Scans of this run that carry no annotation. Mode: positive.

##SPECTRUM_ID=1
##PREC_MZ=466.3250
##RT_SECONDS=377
       MZ       I %
-------------------
   84.051         1
   98.957         2
  151.054         3
  154.989         5
  294.304       100
  295.308        24
  296.310         2
  312.316        25
  313.319         7
  392.285         7
  393.288         1
  448.313         6
  449.318         2
  466.325        10

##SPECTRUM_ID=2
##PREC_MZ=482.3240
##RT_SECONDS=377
       MZ       I %
-------------------
  136.050         6
  150.067         6
  206.135         4
  220.152         4
  354.329         4
  355.333        10
  358.299        39
  359.303        11
  418.322        28
  419.329         7
  422.300       100
  423.302        33
  424.298         9
  482.323        68

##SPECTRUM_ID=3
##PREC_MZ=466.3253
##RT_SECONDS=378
       MZ       I %
-------------------
   84.052         2
   98.957         2
  151.054         5
  154.989         6
  294.304       100
  295.307        25
  296.311         2
  312.315        23
  313.319         6
  392.287         6
  393.289         1
  448.314         6
  449.318         2
  466.324         8

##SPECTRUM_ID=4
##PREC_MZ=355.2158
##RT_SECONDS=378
       MZ       I %
-------------------
  105.042         1
  107.061         1
  121.077         1
  143.064         1
  144.070         1
  152.095         1
  183.094         1
  195.089         1
  205.074         1
  230.123         1
  295.197         1
  336.316         1
  353.201        34
  355.215       100

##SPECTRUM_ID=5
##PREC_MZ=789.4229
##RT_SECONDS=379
       MZ       I %
-------------------
  184.055         6
  367.180        16
  369.196         7
  385.193        21
  386.194         7
  399.210         7
  413.224        10
  427.202        40
  428.210        10
  685.412         5
  729.401        39
  730.404        21
  787.409         6
  789.424       100

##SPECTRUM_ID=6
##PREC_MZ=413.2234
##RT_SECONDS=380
       MZ       I %
-------------------
  107.059         1
  119.058         1
  121.077         1
  131.062         1
  133.076         1
  135.094         1
  145.079         2
  157.079         1
  159.096         1
  171.096         1
  187.093         1
  353.200        14
  354.203         3
  413.224       100

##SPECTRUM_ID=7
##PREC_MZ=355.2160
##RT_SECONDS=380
       MZ       I %
-------------------
  104.080         2
  105.043         3
  145.039         1
  169.081         2
  183.098         2
  184.057         2
  193.057         2
  197.115         2
  211.092         3
  220.916         2
  315.155         4
  316.152         2
  353.199        39
  355.215       100

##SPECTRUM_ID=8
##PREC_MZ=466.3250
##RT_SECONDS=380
       MZ       I %
-------------------
  151.054        24
  154.989         7
  168.083         5
  294.304       100
  295.309        22
  296.312         3
  312.315        24
  313.318         6
  392.284         7
  393.289         3
  404.308         6
  448.312         7
  449.313         3
  466.326         9

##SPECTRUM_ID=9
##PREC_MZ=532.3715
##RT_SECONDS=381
       MZ       I %
-------------------
   86.067         3
  104.081        22
  105.083         2
  140.045         4
  146.960         5
  184.055         2
  429.269         2
  473.296       100
  474.300        27
  475.303         5
  492.376         1
  532.371        15

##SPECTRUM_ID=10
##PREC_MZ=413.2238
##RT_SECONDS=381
       MZ       I %
-------------------
  107.059         2
  119.061         1
  121.078         1
  133.078         1
  145.078         2
  147.094         1
  157.080         1
  159.097         1
  171.100         1
  173.112         1
  353.200        16
  354.204         3
  355.211         1
  413.224       100

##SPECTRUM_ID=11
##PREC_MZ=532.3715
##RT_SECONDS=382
       MZ       I %
-------------------
   86.067         2
  104.080        20
  105.084         1
  140.046         3
  146.959         7
  164.970         1
  429.267         1
  471.281         3
  473.296       100
  474.301        26
  475.303         4
  492.375         1
  532.374        15

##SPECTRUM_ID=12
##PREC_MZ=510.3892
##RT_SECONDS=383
       MZ       I %
-------------------
   86.068        12
   98.956         1
  104.080       100
  105.084         6
  124.975        22
  166.043         5
  181.007         1
  184.055        78
  185.058         4
  454.289         1
  508.371         2
  510.388        58

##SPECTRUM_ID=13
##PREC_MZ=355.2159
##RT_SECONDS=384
       MZ       I %
-------------------
   93.040         2
   95.059         2
  104.081         2
  105.043         4
  121.074         3
  133.080         2
  143.064         2
  144.059         2
  161.077         2
  169.083         3
  211.043         2
  220.926         2
  353.200        30
  355.215       100

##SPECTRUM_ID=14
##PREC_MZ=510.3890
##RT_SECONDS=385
       MZ       I %
-------------------
   86.067        10
   98.957         2
  102.065         3
  104.080       100
  105.084         5
  124.975        19
  166.044         3
  184.054        76
  185.058         5
  240.086         1
  492.378         2
  508.374         3
  510.389        58

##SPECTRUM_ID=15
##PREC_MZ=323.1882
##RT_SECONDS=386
       MZ       I %
-------------------
   93.041         7
   95.058         7
  105.044         8
  107.059        13
  121.076         6
  123.089         8
  125.072         8
  133.081         7
  144.072         6
  145.076        10
  157.080         7
  177.001         7
  321.129         6
  323.189       100

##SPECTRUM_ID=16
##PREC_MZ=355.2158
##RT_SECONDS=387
       MZ       I %
-------------------
   81.041         2
   91.025         2
   93.043         2
  107.060         1
  117.046         2
  131.062         2
  133.077         1
  145.078         2
  148.066         2
  159.099         2
  169.080         1
  197.116         1
  353.200        15
  355.215       100

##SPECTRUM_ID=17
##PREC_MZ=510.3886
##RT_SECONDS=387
       MZ       I %
-------------------
   86.068        10
   98.955         2
  102.062         2
  104.080       100
  105.084         6
  124.975        22
  166.043         5
  181.011         2
  184.055        65
  185.056         6
  240.088         2
  323.189         3
  508.374         8
  510.389        59

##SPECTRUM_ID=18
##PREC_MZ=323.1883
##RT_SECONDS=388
       MZ       I %
-------------------
   81.039         2
   95.056         7
  105.042         2
  119.061         3
  120.065         3
  123.093         3
  128.040         2
  145.079         3
  151.091         3
  175.129         2
  184.070         2
  265.090         3
  282.305         2
  323.189       100

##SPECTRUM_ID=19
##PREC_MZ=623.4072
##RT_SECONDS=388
       MZ       I %
-------------------
  323.188       100
  324.192        23
  325.200         5
  331.944         3
  341.199        19
  342.202         5
  393.964         5
  413.971         4
  415.965         4
  455.982         6
  475.991         6
  477.985        11
  540.004        30
  558.016         9

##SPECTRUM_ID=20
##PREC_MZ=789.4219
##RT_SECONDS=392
       MZ       I %
-------------------
  367.181         5
  368.185         1
  385.192        14
  386.194         3
  427.203         6
  428.209         1
  471.326         4
  472.330         1
  685.411         1
  686.415         1
  729.400        19
  730.404        10
  731.408         2
  789.422       100

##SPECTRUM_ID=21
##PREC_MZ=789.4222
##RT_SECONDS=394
       MZ       I %
-------------------
  355.215         1
  367.180         6
  368.185         1
  385.191        17
  386.193         3
  427.204         7
  428.207         2
  440.312         2
  471.326         2
  685.410         2
  729.400        21
  730.403        10
  731.409         3
  789.421       100

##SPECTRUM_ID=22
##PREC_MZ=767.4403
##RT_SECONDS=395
       MZ       I %
-------------------
  184.054       100
  185.059         4
  285.172         6
  295.156         4
  313.170        10
  331.183         6
  355.216         4
  399.207        11
  435.184        25
  436.191         7
  437.183        11
  438.295         7
  440.311        21
  452.191         4

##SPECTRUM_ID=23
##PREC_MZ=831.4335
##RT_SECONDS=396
       MZ       I %
-------------------
  367.180        12
  368.184         2
  426.197         2
  427.204        12
  428.207         3
  667.398         2
  711.388        13
  712.392         6
  713.397         1
  727.418         1
  771.412        26
  772.414        14
  773.418         4
  831.433       100

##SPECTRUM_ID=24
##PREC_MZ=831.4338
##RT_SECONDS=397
       MZ       I %
-------------------
  355.217         2
  367.181        14
  368.183         4
  427.204        12
  428.207         3
  667.400         3
  711.388        18
  712.394         8
  713.395         2
  727.421         2
  771.411        31
  772.415        16
  773.416         4
  831.432       100

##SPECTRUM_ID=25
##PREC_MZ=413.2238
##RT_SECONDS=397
       MZ       I %
-------------------
  145.082         2
  155.063         2
  157.080         3
  185.115         2
  195.088         3
  197.116         4
  201.110         3
  204.092         2
  239.164         4
  339.154         2
  353.200       100
  354.204        20
  355.213        10
  413.223        37

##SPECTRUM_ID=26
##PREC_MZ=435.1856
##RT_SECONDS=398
       MZ       I %
-------------------
   93.044         3
  159.097         3
  175.090         3
  185.113         4
  201.144         3
  227.127         4
  257.176         3
  339.157         3
  399.208       100
  400.210        27
  401.214         5
  417.202         3
  433.282         3
  435.188        11

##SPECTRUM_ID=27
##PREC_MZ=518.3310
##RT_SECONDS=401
       MZ       I %
-------------------
   86.067        12
  104.080        56
  124.975        16
  181.007        19
  184.054        69
  240.085        31
  284.144         9
  352.208       100
  352.709        55
  353.213        17
  361.215        12
  361.713         6
  389.191        20
  407.208         6

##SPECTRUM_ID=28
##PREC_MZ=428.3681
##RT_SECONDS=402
       MZ       I %
-------------------
   85.000       100
   85.071         1
   86.003         5
   95.058         3
  109.075         2
  129.054         1
  144.080        15
  267.255         4
  285.264         1
  367.180        12
  368.184         4
  369.292        17
  370.296         4
  428.367        88

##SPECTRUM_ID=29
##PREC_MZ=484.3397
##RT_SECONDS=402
       MZ       I %
-------------------
  136.049         4
  146.986        10
  150.067         3
  178.100         2
  220.150         2
  355.217         6
  360.315        29
  361.318         5
  362.319         2
  409.293        20
  410.296        10
  411.300         3
  440.284         2
  484.339       100

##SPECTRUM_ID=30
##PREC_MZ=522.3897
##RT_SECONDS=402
       MZ       I %
-------------------
   86.067        13
  104.080        86
  105.084         7
  124.975        33
  166.043        12
  181.007        26
  184.054        90
  185.057         8
  224.090         3
  240.084        30
  241.085         3
  519.260         7
  520.259         7
  522.390       100

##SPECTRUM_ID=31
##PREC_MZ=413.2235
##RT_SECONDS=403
       MZ       I %
-------------------
  105.043         2
  107.059         2
  119.060         3
  145.079         3
  157.078         3
  159.095         2
  169.081         3
  183.100         3
  197.113         4
  253.179         3
  353.200        80
  354.203        17
  355.210         6
  413.223       100

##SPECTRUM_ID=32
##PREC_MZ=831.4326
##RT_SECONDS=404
       MZ       I %
-------------------
  184.055         1
  367.180         8
  368.185         1
  426.195         1
  427.204         8
  428.207         3
  667.396         1
  711.389        12
  712.393         6
  713.393         2
  771.411        25
  772.415        12
  773.416         4
  831.433       100

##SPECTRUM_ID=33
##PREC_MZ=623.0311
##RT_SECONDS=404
       MZ       I %
-------------------
  289.932         5
  331.944         8
  351.950         5
  393.964        17
  413.971        10
  415.965        11
  455.982        15
  457.978         5
  475.989        15
  477.986        28
  540.004        79
  541.008         9
  558.015        23
  623.031       100

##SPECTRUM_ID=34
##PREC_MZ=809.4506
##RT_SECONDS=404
       MZ       I %
-------------------
  239.165        23
  267.162        29
  285.173        27
  295.158        43
  313.169       100
  314.174        22
  331.180        17
  345.196        18
  561.332        17
  579.347        24
  589.333        15
  597.356        16
  607.342        23
  639.369        15

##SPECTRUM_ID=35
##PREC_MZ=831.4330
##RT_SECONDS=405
       MZ       I %
-------------------
  367.180         7
  368.184         2
  427.204         7
  428.207         2
  667.396         1
  668.402         1
  711.389        16
  712.393         7
  713.395         2
  771.411        26
  772.415        12
  773.419         3
  774.419         1
  831.433       100

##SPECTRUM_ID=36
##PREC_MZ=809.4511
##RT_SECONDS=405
       MZ       I %
-------------------
  239.165        24
  267.162        32
  285.173        31
  295.158        45
  313.169       100
  314.173        22
  331.181        19
  345.197        20
  551.351        14
  561.333        17
  579.345        24
  589.330        17
  597.358        15
  607.341        22

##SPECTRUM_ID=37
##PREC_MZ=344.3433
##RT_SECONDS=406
       MZ       I %
-------------------
   74.030        69
   85.073        10
   92.043         9
  107.059        14
  119.061        17
  121.077         8
  133.077        11
  145.079        11
  147.095         9
  149.075        13
  175.091         9
  185.114         8
  285.210         9
  344.343       100

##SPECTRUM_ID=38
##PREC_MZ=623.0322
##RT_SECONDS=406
       MZ       I %
-------------------
  289.932         5
  331.945         9
  351.952         7
  393.964        15
  413.971         9
  415.967        11
  455.982        15
  457.979         6
  475.990        17
  477.985        28
  540.004        82
  541.005        10
  558.015        27
  623.031       100

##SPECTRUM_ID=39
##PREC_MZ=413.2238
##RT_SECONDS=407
       MZ       I %
-------------------
  107.059         1
  119.061         2
  133.076         2
  145.078         2
  147.095         2
  169.080         2
  171.097         2
  185.113         2
  197.116         3
  215.125         1
  353.200        92
  354.203        20
  355.209         4
  413.224       100

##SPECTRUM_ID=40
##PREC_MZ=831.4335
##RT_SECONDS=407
       MZ       I %
-------------------
  184.055         4
  367.179        11
  368.182         3
  426.198         3
  426.294        13
  427.204        25
  427.301         3
  428.208         7
  711.390        15
  712.397         5
  771.412        32
  772.417        15
  773.422         4
  831.433       100

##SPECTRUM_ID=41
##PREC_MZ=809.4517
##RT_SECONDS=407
       MZ       I %
-------------------
  184.054        44
  239.164        18
  267.160        30
  285.174        32
  295.158        36
  313.169       100
  314.174        19
  331.181        24
  345.196        16
  373.193        19
  561.332        13
  579.339        15
  625.357        14
  639.367        13

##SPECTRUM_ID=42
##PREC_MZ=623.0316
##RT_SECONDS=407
       MZ       I %
-------------------
  323.188         8
  331.943         8
  351.950         6
  393.963        17
  413.971        10
  415.967        10
  455.983        15
  457.979         5
  475.990        18
  477.986        29
  540.004        81
  541.005         9
  558.014        28
  623.031       100

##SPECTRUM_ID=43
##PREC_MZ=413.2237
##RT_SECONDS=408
       MZ       I %
-------------------
  107.059         2
  133.077         2
  145.079         2
  155.064         2
  157.081         2
  159.096         2
  171.098         2
  173.112         2
  187.093         2
  197.116         3
  353.200       100
  354.203        22
  355.207         3
  413.223        93

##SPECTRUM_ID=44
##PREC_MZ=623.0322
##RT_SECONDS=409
       MZ       I %
-------------------
  323.188         6
  331.944         7
  351.950         6
  393.964        15
  413.971        10
  415.967        12
  455.983        13
  457.981         5
  475.991        16
  477.985        32
  540.004        81
  541.007        10
  558.015        25
  623.032       100

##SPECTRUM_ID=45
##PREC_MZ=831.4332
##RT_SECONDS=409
       MZ       I %
-------------------
  184.054         2
  367.180         9
  426.197         3
  426.295         9
  427.203        14
  427.299         2
  428.206         4
  667.399         2
  711.387        10
  712.393         4
  771.411        24
  772.414        14
  773.416         4
  831.433       100

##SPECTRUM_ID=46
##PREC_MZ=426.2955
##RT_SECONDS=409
       MZ       I %
-------------------
   85.000        14
  119.062         3
  133.078         4
  138.031         4
  166.062         5
  183.097         6
  346.301         4
  362.294        24
  363.303         4
  367.180        94
  368.182        16
  369.288         4
  385.197         4
  426.295       100

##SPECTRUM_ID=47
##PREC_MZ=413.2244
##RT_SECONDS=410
       MZ       I %
-------------------
  119.058         3
  131.062         3
  143.063         4
  145.079         4
  147.093         3
  159.097         4
  171.097         3
  183.098         3
  197.115         3
  281.175         3
  353.200       100
  354.203        21
  355.211         3
  413.223        79

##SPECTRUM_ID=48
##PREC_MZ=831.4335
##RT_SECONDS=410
       MZ       I %
-------------------
  184.054         2
  367.181         8
  368.188         1
  426.195         2
  427.203        12
  428.206         2
  667.401         1
  711.389        10
  712.389         4
  771.411        25
  772.416        11
  773.419         3
  829.420         1
  831.434       100

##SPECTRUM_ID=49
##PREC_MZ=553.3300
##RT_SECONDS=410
       MZ       I %
-------------------
  145.078        48
  157.080        52
  169.081        54
  171.096        48
  181.083        57
  183.099        52
  195.099        43
  196.106        45
  197.114        51
  207.100        45
  209.114        50
  211.131       100
  237.148        43
  553.330        84

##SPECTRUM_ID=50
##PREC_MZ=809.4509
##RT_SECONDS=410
       MZ       I %
-------------------
  184.054        32
  239.165        23
  267.161        31
  285.172        31
  295.158        54
  313.169       100
  551.351        22
  561.336        29
  579.345        37
  597.356        36
  607.341        36
  639.369        52
  640.373        24
  657.378        34

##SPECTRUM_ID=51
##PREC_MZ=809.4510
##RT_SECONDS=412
       MZ       I %
-------------------
  184.055        69
  239.166        30
  267.163        34
  285.174        33
  295.158        46
  313.170       100
  314.170        26
  331.178        21
  551.350        18
  579.341        18
  589.334        19
  607.343        19
  639.366        22
  807.431        18

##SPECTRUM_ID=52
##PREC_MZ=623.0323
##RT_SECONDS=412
       MZ       I %
-------------------
  289.932         5
  331.944         9
  351.951         5
  393.964        17
  413.971        10
  415.966        10
  455.983        15
  457.982         5
  475.990        16
  477.986        32
  540.003        79
  541.008        10
  558.015        28
  623.032       100

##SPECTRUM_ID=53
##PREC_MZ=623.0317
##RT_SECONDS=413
       MZ       I %
-------------------
  289.931         4
  331.944         9
  351.951         6
  393.964        14
  413.971        10
  415.967        10
  455.982        15
  457.979         5
  475.989        17
  477.985        28
  540.005        78
  541.008         8
  558.015        25
  623.032       100

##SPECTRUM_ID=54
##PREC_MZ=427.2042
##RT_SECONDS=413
       MZ       I %
-------------------
   85.000         6
  119.059         3
  135.093         3
  155.064         3
  157.082         3
  185.115         3
  187.091         3
  203.084         4
  239.167         4
  367.179        99
  368.184        24
  369.184         3
  369.228         2
  427.204       100

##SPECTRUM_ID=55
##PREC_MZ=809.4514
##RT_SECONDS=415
       MZ       I %
-------------------
  184.054        23
  239.165        18
  267.161        31
  285.173        33
  295.158        40
  313.170       100
  314.172        23
  331.181        23
  345.198        23
  579.346        21
  589.331        15
  597.358        16
  607.342        17
  639.373        17

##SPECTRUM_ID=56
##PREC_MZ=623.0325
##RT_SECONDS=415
       MZ       I %
-------------------
  289.932         4
  331.945        10
  351.949         7
  393.963        15
  413.971        11
  415.967        11
  455.983        12
  457.978         5
  475.991        16
  477.985        26
  540.004        80
  541.008         9
  558.015        23
  623.031       100

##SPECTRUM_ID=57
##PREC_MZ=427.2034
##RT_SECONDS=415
       MZ       I %
-------------------
  120.032         8
  133.080         3
  147.095         3
  183.098         3
  184.055         3
  198.957        16
  200.956        24
  203.085         4
  215.984         5
  239.164         3
  295.157         4
  367.179        82
  368.182        19
  427.204       100

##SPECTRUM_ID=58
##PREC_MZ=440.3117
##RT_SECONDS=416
       MZ       I %
-------------------
  124.013         1
  130.005         1
  152.047         9
  166.063         1
  194.097         2
  222.129         1
  236.148         1
  360.316         6
  361.320         1
  362.293         1
  376.311        18
  377.314         5
  425.287         2
  440.312       100

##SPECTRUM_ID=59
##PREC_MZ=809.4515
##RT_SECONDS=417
       MZ       I %
-------------------
  184.056        15
  239.167         9
  267.162        10
  285.173        13
  295.158        17
  313.169        28
  314.172         8
  440.311       100
  441.315        24
  579.345         8
  607.339        10
  625.352         8
  639.368        12
  657.379        11

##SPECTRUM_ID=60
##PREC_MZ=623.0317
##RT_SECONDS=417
       MZ       I %
-------------------
  289.932         4
  331.944         8
  351.952         7
  353.947         4
  393.963        16
  413.970        12
  415.966        10
  455.983        15
  475.990        17
  477.986        30
  540.005        83
  541.008         9
  558.016        23
  623.032       100

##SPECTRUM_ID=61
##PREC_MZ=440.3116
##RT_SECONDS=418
       MZ       I %
-------------------
  124.013         2
  125.020         2
  152.046        10
  166.063         2
  194.097         2
  222.132         1
  236.148         2
  360.315         6
  361.319         2
  362.296         2
  376.311        20
  377.314         5
  425.289         3
  440.311       100

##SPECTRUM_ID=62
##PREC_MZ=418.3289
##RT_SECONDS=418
       MZ       I %
-------------------
   72.014         1
   90.009         4
  108.021        15
  126.068         1
  326.332         1
  336.317        46
  337.320        12
  354.328       100
  355.332        23
  356.336         2

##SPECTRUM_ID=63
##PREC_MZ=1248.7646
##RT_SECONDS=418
       MZ       I %
-------------------
  427.207         2
  440.311         3
  441.317         1
  711.388         1
  727.417         1
  771.412         7
  772.413         3
  831.434       100
  832.437        53
  833.439        15
  834.443         3

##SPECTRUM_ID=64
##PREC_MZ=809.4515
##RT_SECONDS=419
       MZ       I %
-------------------
  184.055        13
  239.165        23
  267.162        24
  285.173        32
  295.158        48
  313.169       100
  314.172        24
  331.181        21
  345.196        24
  440.312        16
  579.345        17
  607.340        17
  625.351        14
  657.378        19

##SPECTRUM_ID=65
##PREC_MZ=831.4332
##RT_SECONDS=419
       MZ       I %
-------------------
  367.180        15
  368.184         3
  427.204        16
  428.208         4
  667.398         4
  711.389        21
  712.392        10
  713.396         3
  727.419         4
  728.423         2
  771.411        35
  772.415        19
  773.417         5
  831.433       100

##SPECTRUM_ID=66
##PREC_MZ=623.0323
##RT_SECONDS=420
       MZ       I %
-------------------
  289.932         4
  331.944         8
  351.951         7
  353.948         4
  393.964        14
  413.971         9
  415.966         9
  455.982        12
  475.989        15
  477.986        30
  540.003        75
  541.006         9
  558.015        23
  623.032       100

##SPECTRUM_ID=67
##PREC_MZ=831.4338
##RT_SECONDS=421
       MZ       I %
-------------------
  367.180        14
  368.184         4
  427.204        17
  428.208         4
  667.398         2
  668.400         1
  711.389        14
  712.392         7
  713.396         2
  727.424         1
  771.412        24
  772.416        12
  773.418         3
  831.433       100

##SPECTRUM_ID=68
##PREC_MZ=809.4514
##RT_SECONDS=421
       MZ       I %
-------------------
  184.055        33
  239.163        19
  257.175        15
  267.162        19
  285.173        37
  295.158        39
  313.170       100
  314.172        21
  331.178        16
  345.198        17
  597.357        14
  607.342        16
  639.370        16
  657.380        13

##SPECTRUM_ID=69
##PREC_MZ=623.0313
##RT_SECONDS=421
       MZ       I %
-------------------
  289.932         4
  331.944         8
  351.951         6
  393.963        16
  413.971        10
  415.967        10
  455.982        15
  457.979         4
  475.991        15
  477.985        31
  540.004        80
  541.005         9
  558.014        26
  623.032       100

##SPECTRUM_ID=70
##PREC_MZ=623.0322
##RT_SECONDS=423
       MZ       I %
-------------------
  289.932         5
  331.945        10
  351.954         8
  393.964        20
  413.970        12
  415.966        14
  455.984        18
  457.977         5
  475.990        20
  477.985        31
  540.004        90
  541.008        11
  558.014        31
  623.032       100

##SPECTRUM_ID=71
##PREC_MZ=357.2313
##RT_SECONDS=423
       MZ       I %
-------------------
  105.042         3
  119.063         3
  129.047         3
  131.062         4
  143.062         3
  159.095         5
  171.095         4
  183.097         3
  197.116         3
  201.108         3
  225.109         3
  355.185        12
  355.215        45
  357.232       100

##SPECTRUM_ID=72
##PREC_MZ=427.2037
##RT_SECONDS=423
       MZ       I %
-------------------
   98.958         4
  155.065         2
  159.096         2
  183.098         3
  185.111         2
  187.053         3
  187.128         2
  197.113         2
  203.083         3
  267.161         3
  367.180       100
  368.182        18
  369.191         3
  427.204        95

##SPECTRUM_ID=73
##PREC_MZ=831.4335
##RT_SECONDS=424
       MZ       I %
-------------------
  367.180        10
  368.184         3
  427.204        11
  428.208         3
  667.398         1
  711.389         9
  712.392         4
  713.398         1
  727.418         1
  771.411        19
  772.416         9
  773.417         2
  774.423         1
  831.433       100

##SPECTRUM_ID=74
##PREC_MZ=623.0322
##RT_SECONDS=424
       MZ       I %
-------------------
  289.930         5
  331.944         8
  351.953         6
  393.964        14
  413.970        10
  415.966         9
  455.983        14
  457.976         5
  475.989        15
  477.986        31
  540.004        78
  541.007         9
  558.014        24
  623.031       100

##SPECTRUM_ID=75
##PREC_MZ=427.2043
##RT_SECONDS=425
       MZ       I %
-------------------
  107.057         3
  131.061         4
  133.077         4
  134.076         3
  172.103         3
  173.076         3
  180.082         4
  183.096         4
  213.150         3
  367.180       100
  368.186        19
  369.193         3
  385.191         8
  427.204        98

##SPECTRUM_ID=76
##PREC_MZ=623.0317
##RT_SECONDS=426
       MZ       I %
-------------------
  289.931         4
  331.945         9
  351.951         6
  393.963        16
  413.972        10
  415.967        12
  455.981        15
  457.979         4
  475.990        16
  477.987        27
  540.003        78
  541.006         9
  558.015        28
  623.031       100

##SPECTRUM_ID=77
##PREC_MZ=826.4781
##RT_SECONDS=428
       MZ       I %
-------------------
  184.054         4
  295.157         3
  313.170         7
  345.198         2
  367.180        48
  368.182         4
  427.204        53
  428.206         4
  667.397         9
  711.390        50
  712.392         7
  727.419         5
  771.412       100
  772.415        16

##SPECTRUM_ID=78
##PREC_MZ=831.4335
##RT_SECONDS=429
       MZ       I %
-------------------
  367.180        12
  368.185         3
  427.204        14
  428.207         4
  513.339         2
  667.399         2
  711.389        11
  712.394         5
  713.396         1
  727.422         1
  771.411        21
  772.415        10
  773.419         3
  831.433       100

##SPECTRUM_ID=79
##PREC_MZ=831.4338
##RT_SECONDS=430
       MZ       I %
-------------------
  184.055         1
  367.181        11
  368.184         2
  427.204        12
  428.207         3
  513.337         5
  514.342         1
  667.399         2
  711.389        10
  712.394         4
  771.412        19
  772.415         9
  773.419         3
  831.433       100

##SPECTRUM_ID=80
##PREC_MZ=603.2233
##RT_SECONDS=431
       MZ       I %
-------------------
  483.209         8
  498.202        57
  499.208        67
  500.213        26
  501.216         7
  516.212         6
  520.207         8
  526.197         9
  527.204        77
  528.208        31
  529.191        10
  543.198        11
  544.209        12
  603.224       100

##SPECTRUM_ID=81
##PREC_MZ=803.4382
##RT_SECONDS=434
       MZ       I %
-------------------
  104.080         2
  184.054         6
  367.180         7
  399.208        24
  400.212         7
  401.223         3
  427.202        12
  428.207         2
  743.416        21
  744.419         9
  745.426         6
  800.606        11
  801.611         9
  803.437       100

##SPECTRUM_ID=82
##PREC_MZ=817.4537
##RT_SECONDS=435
       MZ       I %
-------------------
  184.055        68
  353.206         8
  367.183         9
  413.224         9
  427.203        18
  513.333         5
  697.406        15
  698.414         6
  757.432        34
  758.433        21
  759.438         8
  759.532         9
  760.525         5
  817.455       100

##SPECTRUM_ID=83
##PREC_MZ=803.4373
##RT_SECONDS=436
       MZ       I %
-------------------
  104.080         1
  184.055         3
  367.179         3
  399.208        11
  400.211         3
  427.205         4
  428.210         1
  699.428         1
  743.415        23
  744.417        10
  745.422         4
  800.605         6
  801.608         4
  803.437       100

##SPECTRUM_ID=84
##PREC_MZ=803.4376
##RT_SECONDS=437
       MZ       I %
-------------------
  104.080         1
  184.055         2
  367.180         3
  399.207        12
  400.212         3
  427.203         3
  428.204         1
  699.425         2
  743.415        32
  744.420        14
  745.424         4
  800.605         3
  801.612         2
  803.438       100

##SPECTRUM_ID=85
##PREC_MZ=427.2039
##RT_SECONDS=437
       MZ       I %
-------------------
   84.998         3
   93.042         2
  107.060         3
  133.077         3
  159.096         4
  175.092         3
  183.096         3
  184.055         3
  239.161         3
  367.181       100
  368.184        17
  369.187         3
  385.189         5
  427.203        95

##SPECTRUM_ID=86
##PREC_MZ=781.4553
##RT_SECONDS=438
       MZ       I %
-------------------
  184.055        33
  239.163        21
  257.176        29
  267.160        26
  285.173        64
  295.157        43
  313.170       100
  314.171        20
  345.197        52
  579.343        26
  589.334        19
  607.342        19
  629.384        18
  639.371        17

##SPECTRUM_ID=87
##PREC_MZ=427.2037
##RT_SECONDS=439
       MZ       I %
-------------------
   98.957         2
  107.059         3
  119.059         3
  133.078         3
  163.128         3
  171.099         3
  187.055         2
  203.088         5
  239.169         3
  267.154         3
  295.158         4
  367.179        96
  368.183        19
  427.202       100

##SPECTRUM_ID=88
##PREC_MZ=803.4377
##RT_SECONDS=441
       MZ       I %
-------------------
  104.080         7
  184.053         7
  367.180         6
  385.192         8
  399.206        28
  400.213         6
  427.205        14
  428.207         3
  743.414        27
  744.418        17
  745.422         5
  800.607        22
  801.611        14
  803.438       100

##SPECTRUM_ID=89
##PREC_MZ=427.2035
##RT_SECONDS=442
       MZ       I %
-------------------
   90.948         3
   95.057         3
  115.061         3
  183.098         3
  195.095         3
  197.110         3
  203.091         3
  217.085         2
  367.179        96
  368.182        20
  369.186         3
  385.194         5
  425.283         6
  427.202       100

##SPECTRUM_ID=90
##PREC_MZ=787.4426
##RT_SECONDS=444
       MZ       I %
-------------------
  184.056         6
  367.181         8
  385.192        53
  386.195        10
  427.203        18
  428.207         4
  667.398         6
  668.403         3
  683.429         3
  727.419        24
  728.423        15
  729.422         3
  731.495         6
  787.442       100

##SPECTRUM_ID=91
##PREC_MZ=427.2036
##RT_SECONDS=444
       MZ       I %
-------------------
  133.076         4
  136.048         6
  145.078         4
  150.067         4
  203.088         4
  267.167         5
  295.159         5
  360.320         8
  367.181        97
  368.182        31
  424.316        51
  425.280         8
  425.317        21
  427.204       100

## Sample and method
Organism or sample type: Sarcophyton glaucum
Instrument: maXis
Method: C18 reverse phase, ESI positive, maXis
Setting: marine, 5-30 m depth
Material: soft coral, dried
Extract: dichloromethane-methanol (1:1)
Project: Indonesian Marine Soft Coral in Sabang Island 2020
